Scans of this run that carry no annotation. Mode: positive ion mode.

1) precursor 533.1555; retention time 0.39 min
> 182.034(19)
> 191.040(45)
> 200.044(19)
> 263.060(38)
> 272.066(56)
> 279.040(13)
> 281.070(25)
> 344.087(20)
> 353.092(51)
> 362.096(100)

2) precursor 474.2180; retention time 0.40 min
> 86.098(37)
> 99.048(8)
> 132.080(8)
> 132.101(100)
> 132.137(7)
> 134.047(12)
> 145.056(6)
> 163.060(13)
> 248.098(6)
> 362.104(6)

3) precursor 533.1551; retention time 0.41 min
> 182.033(18)
> 191.039(42)
> 200.043(23)
> 263.059(28)
> 272.065(41)
> 281.071(18)
> 321.050(12)
> 344.088(10)
> 353.091(39)
> 362.097(100)

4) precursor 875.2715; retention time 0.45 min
> 281.072(2)
> 353.091(4)
> 362.097(100)
> 363.099(7)
> 364.095(2)
> 533.153(11)
> 533.655(5)
> 534.160(1)

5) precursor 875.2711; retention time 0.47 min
> 353.090(4)
> 362.096(100)
> 363.098(8)
> 364.093(3)
> 533.154(14)
> 533.656(3)
> 534.153(2)

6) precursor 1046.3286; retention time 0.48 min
> 163.061(8)
> 325.112(3)
> 343.122(5)
> 353.095(2)
> 362.096(100)
> 363.101(7)
> 365.104(18)
> 533.154(42)
> 533.656(21)
> 534.154(8)

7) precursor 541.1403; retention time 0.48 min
> 145.049(12)
> 271.048(9)
> 275.007(9)
> 277.000(100)
> 289.003(12)
> 295.009(9)
> 337.020(20)
> 349.014(9)
> 379.032(33)
> 397.042(29)

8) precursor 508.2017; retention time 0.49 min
> 120.080(100)
> 120.111(3)
> 121.085(13)
> 131.047(3)
> 138.057(4)
> 149.061(5)
> 166.086(71)
> 167.092(5)
> 246.055(3)
> 365.103(13)

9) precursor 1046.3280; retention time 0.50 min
> 145.049(2)
> 163.061(4)
> 325.114(5)
> 343.128(3)
> 362.096(100)
> 363.098(8)
> 365.106(12)
> 533.154(38)
> 533.656(16)
> 534.159(5)

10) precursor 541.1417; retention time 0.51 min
> 127.041(32)
> 163.061(18)
> 277.002(100)
> 278.003(32)
> 288.998(36)
> 319.007(18)
> 337.018(40)
> 379.029(48)
> 397.040(69)
> 398.051(19)

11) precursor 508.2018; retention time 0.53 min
> 97.030(6)
> 120.081(100)
> 131.048(14)
> 149.061(15)
> 163.061(9)
> 166.088(74)
> 167.088(8)
> 261.035(5)
> 264.065(8)
> 365.108(22)

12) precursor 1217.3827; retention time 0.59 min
> 163.061(5)
> 343.121(8)
> 362.095(100)
> 363.101(8)
> 365.101(11)
> 533.155(69)
> 533.653(20)
> 534.154(8)
> 704.211(10)
> 876.301(6)

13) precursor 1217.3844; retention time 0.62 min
> 325.110(8)
> 343.122(11)
> 362.096(100)
> 363.096(8)
> 365.105(15)
> 533.154(82)
> 533.654(36)
> 534.155(15)
> 704.207(11)
> 876.306(6)

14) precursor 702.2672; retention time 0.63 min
> 145.050(12)
> 163.060(42)
> 272.063(7)
> 281.068(5)
> 325.114(16)
> 343.124(6)
> 353.089(17)
> 362.097(100)
> 363.097(6)
> 365.105(13)

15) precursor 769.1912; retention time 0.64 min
> 261.029(18)
> 279.036(40)
> 321.050(40)
> 322.048(11)
> 393.068(21)
> 427.074(100)
> 483.103(98)
> 484.112(36)
> 603.142(30)
> 622.032(26)

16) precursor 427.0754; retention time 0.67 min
> 185.013(22)
> 189.007(26)
> 191.043(17)
> 201.012(18)
> 213.011(17)
> 237.028(37)
> 261.030(37)
> 279.038(100)
> 280.041(16)
> 297.049(19)

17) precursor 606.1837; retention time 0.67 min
> 191.040(29)
> 263.062(16)
> 264.063(22)
> 272.064(21)
> 273.067(13)
> 279.045(18)
> 353.088(24)
> 362.096(100)
> 365.110(17)
> 435.120(33)

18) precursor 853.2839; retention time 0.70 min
> 186.076(15)
> 204.086(14)
> 362.092(6)
> 365.102(13)
> 366.137(6)
> 435.133(4)
> 508.152(7)
> 511.163(100)
> 512.168(27)
> 513.173(9)

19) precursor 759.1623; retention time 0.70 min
> 261.028(29)
> 279.043(39)
> 321.049(51)
> 417.047(23)
> 419.044(22)
> 435.060(39)
> 483.102(100)
> 484.109(16)
> 603.151(46)
> 604.142(10)

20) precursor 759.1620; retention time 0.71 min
> 261.024(23)
> 279.038(100)
> 321.052(75)
> 393.071(15)
> 417.047(48)
> 435.060(64)
> 483.103(97)
> 484.105(14)
> 603.146(43)
> 604.147(33)

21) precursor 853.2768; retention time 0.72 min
> 204.087(35)
> 321.044(4)
> 362.102(6)
> 362.379(4)
> 365.103(21)
> 366.138(15)
> 508.150(6)
> 511.162(100)
> 512.167(21)
> 513.163(8)

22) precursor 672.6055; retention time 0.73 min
> 191.038(12)
> 261.025(20)
> 272.064(25)
> 279.041(19)
> 321.044(15)
> 344.084(11)
> 353.093(16)
> 362.099(100)
> 363.096(10)
> 622.032(16)

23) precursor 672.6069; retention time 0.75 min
> 182.033(14)
> 191.037(27)
> 263.058(26)
> 272.071(25)
> 279.038(18)
> 321.050(13)
> 344.086(11)
> 353.085(23)
> 362.098(100)
> 363.098(11)

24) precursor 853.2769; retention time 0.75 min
> 168.069(7)
> 186.073(6)
> 204.090(17)
> 365.107(19)
> 366.139(16)
> 435.128(6)
> 508.656(7)
> 511.162(100)
> 512.168(22)
> 513.172(7)

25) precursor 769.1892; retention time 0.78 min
> 261.032(22)
> 279.035(33)
> 280.037(12)
> 365.105(33)
> 400.055(11)
> 427.073(37)
> 483.108(100)
> 484.103(17)
> 492.104(12)
> 603.148(23)

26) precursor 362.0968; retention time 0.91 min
> 97.030(39)
> 182.034(100)
> 189.007(27)
> 191.040(52)
> 200.047(27)
> 219.019(31)
> 261.027(25)
> 279.038(46)
> 305.084(30)
> 321.052(28)

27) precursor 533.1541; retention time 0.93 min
> 182.035(29)
> 191.038(69)
> 200.044(36)
> 261.027(32)
> 263.061(48)
> 272.069(35)
> 279.040(29)
> 321.049(23)
> 353.087(40)
> 362.097(100)

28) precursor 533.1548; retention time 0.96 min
> 182.033(38)
> 191.039(40)
> 200.044(35)
> 261.030(28)
> 263.059(18)
> 272.064(52)
> 281.070(51)
> 321.048(20)
> 353.090(55)
> 362.094(100)

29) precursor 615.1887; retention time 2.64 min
> 279.093(10)
> 301.071(13)
> 302.074(10)
> 313.354(7)
> 337.104(100)
> 338.110(38)
> 339.111(7)
> 411.889(7)
> 506.084(8)
> 524.871(7)

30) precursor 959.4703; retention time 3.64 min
> 178.043(7)
> 183.149(22)
> 184.150(9)
> 184.201(7)
> 211.148(27)
> 286.176(100)
> 287.180(21)
> 337.097(8)
> 431.523(8)
> 859.148(8)

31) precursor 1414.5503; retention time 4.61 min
> 183.149(100)
> 211.144(51)
> 213.162(39)
> 226.119(30)
> 310.213(96)
> 354.180(35)
> 423.295(33)
> 453.253(39)
> 552.310(35)
> 1414.557(56)

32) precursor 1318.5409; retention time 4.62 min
> 300.174(54)
> 369.192(52)
> 387.202(50)
> 468.259(73)
> 552.312(49)
> 784.940(49)
> 785.442(49)
> 862.468(49)
> 1143.645(100)
> 1144.643(45)

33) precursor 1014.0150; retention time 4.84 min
> 183.149(47)
> 211.143(42)
> 226.118(100)
> 227.171(41)
> 323.170(49)
> 354.176(48)
> 355.233(43)
> 436.256(33)
> 453.238(40)
> 624.372(44)

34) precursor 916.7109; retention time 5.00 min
> 110.072(23)
> 183.150(23)
> 197.133(21)
> 211.146(37)
> 226.117(100)
> 322.171(23)
> 511.290(32)
> 598.295(24)
> 624.369(31)
> 729.407(34)

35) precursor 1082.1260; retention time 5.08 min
> 169.135(20)
> 183.149(27)
> 211.145(36)
> 212.141(19)
> 226.118(100)
> 280.166(25)
> 323.172(33)
> 436.255(30)
> 470.236(22)
> 640.378(19)

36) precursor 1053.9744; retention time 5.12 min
> 183.150(34)
> 203.121(25)
> 211.145(24)
> 226.118(100)
> 243.145(18)
> 354.178(21)
> 436.256(23)
> 453.247(20)
> 624.373(26)
> 862.477(18)

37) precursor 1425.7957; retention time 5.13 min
> 183.150(44)
> 211.144(19)
> 226.117(100)
> 327.160(20)
> 408.259(22)
> 436.252(80)
> 511.285(19)
> 598.299(24)
> 624.374(34)
> 640.378(24)

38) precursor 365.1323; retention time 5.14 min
> 201.079(10)
> 216.042(8)
> 219.087(26)
> 220.095(9)
> 235.968(9)
> 237.101(100)
> 239.103(12)
> 243.101(10)
> 255.109(20)
> 365.131(9)

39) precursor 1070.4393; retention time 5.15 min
> 183.148(41)
> 198.124(32)
> 211.145(50)
> 226.119(100)
> 323.171(25)
> 327.163(22)
> 354.179(31)
> 436.254(31)
> 470.241(28)
> 511.288(24)

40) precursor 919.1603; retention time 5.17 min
> 183.152(21)
> 198.123(20)
> 211.144(35)
> 217.133(21)
> 226.117(100)
> 309.155(20)
> 339.202(21)
> 436.251(21)
> 511.288(23)
> 624.370(31)

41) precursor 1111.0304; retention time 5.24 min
> 169.135(23)
> 183.150(68)
> 211.144(31)
> 226.118(100)
> 323.173(31)
> 354.184(23)
> 367.232(23)
> 410.242(25)
> 436.249(25)
> 624.373(22)

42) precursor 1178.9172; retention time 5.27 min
> 183.150(35)
> 198.124(30)
> 211.142(46)
> 226.116(100)
> 268.167(24)
> 323.170(37)
> 436.253(38)
> 437.254(27)
> 911.492(26)
> 946.530(20)

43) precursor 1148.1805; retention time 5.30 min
> 183.148(40)
> 197.129(22)
> 211.144(30)
> 226.119(100)
> 323.170(20)
> 327.165(20)
> 440.249(22)
> 511.286(20)
> 598.303(23)
> 1143.651(19)

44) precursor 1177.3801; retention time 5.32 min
> 183.148(30)
> 197.126(25)
> 198.125(27)
> 211.143(44)
> 226.119(100)
> 323.171(22)
> 436.253(36)
> 453.250(25)
> 911.490(23)
> 1143.635(29)

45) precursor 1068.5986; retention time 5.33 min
> 183.149(50)
> 198.127(20)
> 211.143(37)
> 226.118(100)
> 268.164(25)
> 323.173(24)
> 436.257(28)
> 453.246(21)
> 470.237(25)
> 624.368(22)

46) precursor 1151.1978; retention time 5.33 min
> 183.146(29)
> 203.122(25)
> 211.143(22)
> 226.118(100)
> 226.151(23)
> 310.210(22)
> 323.168(22)
> 436.252(28)
> 598.299(23)
> 624.375(24)

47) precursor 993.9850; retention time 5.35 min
> 169.097(26)
> 183.149(33)
> 198.125(26)
> 211.144(33)
> 226.118(100)
> 227.103(36)
> 323.172(26)
> 339.202(23)
> 354.172(38)
> 436.260(33)

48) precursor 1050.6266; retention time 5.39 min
> 183.148(32)
> 198.123(22)
> 211.144(55)
> 226.118(100)
> 245.134(20)
> 323.172(30)
> 340.160(23)
> 410.237(20)
> 436.254(19)
> 624.371(23)

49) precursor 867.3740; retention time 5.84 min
> 133.992(10)
> 311.224(9)
> 318.135(8)
> 453.166(100)
> 454.172(15)
> 478.112(8)
> 603.528(8)
> 621.254(8)
> 683.002(7)
> 692.052(8)

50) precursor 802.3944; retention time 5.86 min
> 184.070(7)
> 188.088(4)
> 220.037(29)
> 250.048(9)
> 263.237(5)
> 286.073(6)
> 337.272(100)
> 338.273(24)
> 430.109(5)
> 556.304(6)

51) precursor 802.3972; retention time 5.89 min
> 133.103(5)
> 170.077(5)
> 220.036(41)
> 286.063(5)
> 337.274(100)
> 338.273(27)
> 556.299(13)
> 557.313(5)
> 586.309(8)
> 605.317(4)

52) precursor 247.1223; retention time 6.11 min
> 190.126(9)
> 201.013(10)
> 201.092(9)
> 211.095(16)
> 213.132(11)
> 215.025(13)
> 217.070(11)
> 229.118(26)
> 230.116(13)
> 247.121(100)

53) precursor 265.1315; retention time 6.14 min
> 121.105(5)
> 141.027(4)
> 157.963(4)
> 204.947(4)
> 211.104(16)
> 229.109(13)
> 247.124(40)
> 247.288(4)
> 248.123(15)
> 265.131(100)

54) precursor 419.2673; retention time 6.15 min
> 229.112(20)
> 245.099(11)
> 247.122(58)
> 248.122(16)
> 265.131(100)
> 266.134(13)
> 283.148(21)
> 365.108(9)
> 377.090(9)
> 417.237(11)

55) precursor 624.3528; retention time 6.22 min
> 234.052(4)
> 337.273(8)
> 393.972(3)
> 413.978(2)
> 455.987(3)
> 477.989(6)
> 540.005(14)
> 541.009(2)
> 558.016(6)
> 622.029(100)

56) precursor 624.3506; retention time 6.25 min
> 337.273(3)
> 393.970(3)
> 415.976(2)
> 455.987(2)
> 475.994(3)
> 477.989(6)
> 540.005(13)
> 541.008(3)
> 558.018(5)
> 622.028(100)

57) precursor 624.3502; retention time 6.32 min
> 331.953(2)
> 337.274(4)
> 393.971(4)
> 415.968(2)
> 455.986(3)
> 475.990(5)
> 477.988(5)
> 540.006(15)
> 558.018(4)
> 622.028(100)

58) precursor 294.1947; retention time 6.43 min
> 112.992(8)
> 131.001(32)
> 149.013(46)
> 167.023(37)
> 223.050(17)
> 239.131(17)
> 257.142(30)
> 257.210(6)
> 275.153(100)
> 276.158(16)

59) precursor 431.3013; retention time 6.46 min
> 149.012(44)
> 167.023(69)
> 203.111(56)
> 223.050(97)
> 257.144(27)
> 275.151(82)
> 293.163(60)
> 294.191(44)
> 331.179(90)
> 349.190(100)

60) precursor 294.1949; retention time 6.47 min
> 112.028(18)
> 112.991(12)
> 131.002(49)
> 149.012(37)
> 167.021(44)
> 185.035(13)
> 223.047(37)
> 239.132(45)
> 257.142(53)
> 275.153(100)

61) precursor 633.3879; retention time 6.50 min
> 239.129(15)
> 257.141(13)
> 275.151(100)
> 276.155(24)
> 293.163(34)
> 313.166(34)
> 331.179(28)
> 349.193(13)
> 359.174(65)
> 377.183(22)

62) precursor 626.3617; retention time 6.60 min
> 234.055(6)
> 275.154(6)
> 339.289(24)
> 340.292(5)
> 541.013(12)
> 558.001(4)
> 559.023(7)
> 622.021(7)
> 623.033(100)
> 624.031(29)

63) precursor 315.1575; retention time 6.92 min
> 91.056(17)
> 105.037(13)
> 149.061(20)
> 239.127(18)
> 255.121(13)
> 257.145(32)
> 275.152(100)
> 276.159(20)
> 293.170(22)
> 309.131(18)

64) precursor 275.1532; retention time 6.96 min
> 132.924(2)
> 215.094(3)
> 237.062(2)
> 239.131(18)
> 240.136(2)
> 243.229(2)
> 256.257(2)
> 257.142(24)
> 258.147(8)
> 275.152(100)

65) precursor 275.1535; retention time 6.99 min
> 147.046(2)
> 165.008(2)
> 166.057(2)
> 192.080(3)
> 203.098(3)
> 239.131(23)
> 255.176(3)
> 257.142(17)
> 258.147(5)
> 275.153(100)

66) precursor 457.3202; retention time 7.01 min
> 239.133(16)
> 257.142(24)
> 275.153(100)
> 276.155(13)
> 277.155(6)
> 277.194(5)
> 293.122(6)
> 293.163(56)
> 294.167(7)
> 311.173(5)

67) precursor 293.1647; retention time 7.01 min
> 209.106(4)
> 222.091(4)
> 239.132(20)
> 240.133(7)
> 257.141(16)
> 258.144(4)
> 275.152(100)
> 276.153(12)
> 277.153(3)
> 293.163(32)

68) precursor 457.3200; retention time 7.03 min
> 105.039(3)
> 239.132(16)
> 257.141(23)
> 258.149(5)
> 275.153(100)
> 276.154(11)
> 277.187(5)
> 278.187(4)
> 293.166(33)
> 311.174(5)

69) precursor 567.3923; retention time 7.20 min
> 267.163(19)
> 285.171(22)
> 301.170(45)
> 302.179(10)
> 303.184(100)
> 304.184(19)
> 321.192(15)
> 359.206(9)
> 565.336(9)
> 567.389(23)

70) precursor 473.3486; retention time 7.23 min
> 149.012(27)
> 167.022(32)
> 217.128(37)
> 223.048(66)
> 285.173(25)
> 303.184(100)
> 321.195(30)
> 322.225(47)
> 359.210(68)
> 377.219(44)

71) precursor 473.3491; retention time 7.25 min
> 149.013(32)
> 167.021(27)
> 217.128(45)
> 223.050(62)
> 285.173(37)
> 303.182(100)
> 322.226(54)
> 322.729(23)
> 359.211(51)
> 377.220(54)

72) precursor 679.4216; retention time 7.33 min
> 267.165(9)
> 285.173(11)
> 303.183(100)
> 304.190(21)
> 341.198(23)
> 359.209(20)
> 375.254(15)
> 377.174(9)
> 569.402(15)
> 570.414(12)

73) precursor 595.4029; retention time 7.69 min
> 301.201(4)
> 317.178(76)
> 318.183(14)
> 319.181(1)
> 319.208(1)
> 335.189(100)
> 336.193(19)
> 337.191(2)
> 353.199(2)
> 358.210(1)

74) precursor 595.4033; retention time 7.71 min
> 301.201(5)
> 317.179(81)
> 318.181(13)
> 319.179(3)
> 335.190(100)
> 336.194(19)
> 337.192(3)
> 353.199(2)

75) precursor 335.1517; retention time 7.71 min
> 130.999(20)
> 142.979(16)
> 149.012(19)
> 161.007(23)
> 170.997(18)
> 174.988(35)
> 176.984(16)
> 189.007(43)
> 191.003(24)
> 317.178(100)

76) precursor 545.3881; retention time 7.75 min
> 111.023(2)
> 131.985(3)
> 140.065(3)
> 184.072(4)
> 317.178(82)
> 318.182(11)
> 335.189(100)
> 336.192(14)
> 337.191(3)
> 353.196(3)

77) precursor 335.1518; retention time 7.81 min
> 131.001(14)
> 140.984(22)
> 157.015(21)
> 158.995(17)
> 165.004(16)
> 174.989(15)
> 186.989(15)
> 189.007(36)
> 317.179(100)
> 318.179(16)

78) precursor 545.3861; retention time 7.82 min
> 123.014(2)
> 279.238(2)
> 301.199(2)
> 317.178(61)
> 318.180(8)
> 319.206(4)
> 335.189(100)
> 336.192(20)
> 337.184(2)
> 353.193(2)

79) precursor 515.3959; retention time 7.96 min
> 131.003(22)
> 167.022(31)
> 223.049(73)
> 231.143(65)
> 313.208(38)
> 331.216(100)
> 350.255(55)
> 350.760(22)
> 387.243(33)
> 405.251(36)

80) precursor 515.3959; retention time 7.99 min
> 112.027(34)
> 149.013(27)
> 167.022(29)
> 223.047(68)
> 231.143(52)
> 313.205(35)
> 331.217(100)
> 350.260(72)
> 387.240(53)
> 405.254(31)

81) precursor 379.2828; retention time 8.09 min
> 169.016(7)
> 174.991(16)
> 175.030(6)
> 184.076(6)
> 187.002(8)
> 199.024(10)
> 225.049(10)
> 334.158(6)
> 337.165(16)
> 379.283(100)

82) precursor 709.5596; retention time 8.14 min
> 225.043(1)
> 337.165(3)
> 338.169(1)
> 339.157(2)
> 353.267(41)
> 354.270(8)
> 355.273(2)
> 379.282(100)
> 380.287(16)
> 381.292(3)

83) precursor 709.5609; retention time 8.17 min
> 225.046(2)
> 335.153(3)
> 337.167(6)
> 339.172(2)
> 353.267(36)
> 354.269(10)
> 379.282(100)
> 380.284(23)
> 381.288(2)
> 426.320(3)

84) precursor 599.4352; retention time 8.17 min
> 313.273(1)
> 319.195(19)
> 320.195(8)
> 321.226(3)
> 337.206(100)
> 338.211(19)
> 339.218(3)
> 355.218(22)
> 356.220(7)
> 357.239(1)

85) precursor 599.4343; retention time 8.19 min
> 303.219(2)
> 319.194(29)
> 320.198(5)
> 337.204(100)
> 338.209(21)
> 339.205(5)
> 355.214(25)
> 356.221(5)
> 357.221(2)
> 360.222(2)

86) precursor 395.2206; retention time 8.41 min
> 116.984(27)
> 131.000(23)
> 148.963(24)
> 157.017(23)
> 170.995(24)
> 174.990(100)
> 189.005(63)
> 190.999(27)
> 199.026(32)
> 367.199(32)

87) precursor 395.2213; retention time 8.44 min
> 148.960(25)
> 149.012(23)
> 157.018(36)
> 173.012(47)
> 174.990(100)
> 176.983(27)
> 181.053(33)
> 184.074(55)
> 189.005(66)
> 191.021(24)

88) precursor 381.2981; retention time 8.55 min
> 161.012(33)
> 167.037(29)
> 170.997(39)
> 174.991(68)
> 185.011(66)
> 187.006(33)
> 189.006(100)
> 191.002(25)
> 199.026(54)
> 203.020(35)

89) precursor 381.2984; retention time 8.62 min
> 131.001(34)
> 157.017(31)
> 163.005(28)
> 170.995(30)
> 174.990(44)
> 185.010(54)
> 189.005(100)
> 199.028(46)
> 203.021(41)
> 381.297(35)

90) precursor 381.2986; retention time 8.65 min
> 131.001(35)
> 170.994(36)
> 174.991(100)
> 181.051(29)
> 185.010(58)
> 189.006(98)
> 191.003(36)
> 199.029(31)
> 203.024(55)
> 381.295(35)

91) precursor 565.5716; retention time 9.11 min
> 184.074(9)
> 281.292(18)
> 282.280(77)
> 283.283(16)
> 299.307(9)
> 309.327(13)
> 310.313(100)
> 311.314(18)
> 327.338(6)
> 328.337(9)

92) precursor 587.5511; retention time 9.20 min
> 184.074(5)
> 197.950(5)
> 215.056(6)
> 251.120(5)
> 270.010(4)
> 300.142(5)
> 417.972(5)
> 517.971(4)
> 558.013(5)
> 587.549(100)

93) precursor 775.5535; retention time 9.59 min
> 117.090(19)
> 175.134(13)
> 184.074(100)
> 331.215(10)
> 389.257(13)
> 447.289(19)
> 563.386(10)
> 631.570(9)
> 679.464(14)
> 737.502(11)

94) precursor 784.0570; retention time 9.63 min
> 115.078(3)
> 184.074(100)
> 185.079(6)
> 186.121(3)
> 447.297(3)
> 505.340(3)
> 563.385(3)
> 601.518(3)
> 603.538(12)
> 621.421(3)

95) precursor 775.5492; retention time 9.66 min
> 175.138(9)
> 184.075(100)
> 185.074(11)
> 387.299(14)
> 389.245(9)
> 447.297(8)
> 505.339(18)
> 563.373(10)
> 632.568(12)
> 634.588(11)

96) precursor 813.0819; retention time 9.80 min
> 157.122(10)
> 184.074(100)
> 218.857(10)
> 233.175(16)
> 389.259(10)
> 447.297(12)
> 505.335(19)
> 563.380(11)
> 621.420(23)
> 679.464(22)

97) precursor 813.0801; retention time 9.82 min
> 117.094(19)
> 157.125(12)
> 184.073(100)
> 207.994(11)
> 389.253(12)
> 447.287(21)
> 448.296(11)
> 563.377(12)
> 621.423(12)
> 679.466(12)

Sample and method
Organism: Homo sapiens
Mass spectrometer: maXis
Material: breast milk
Clinical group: healthy
Extract: methanol-water (4:1)
Method: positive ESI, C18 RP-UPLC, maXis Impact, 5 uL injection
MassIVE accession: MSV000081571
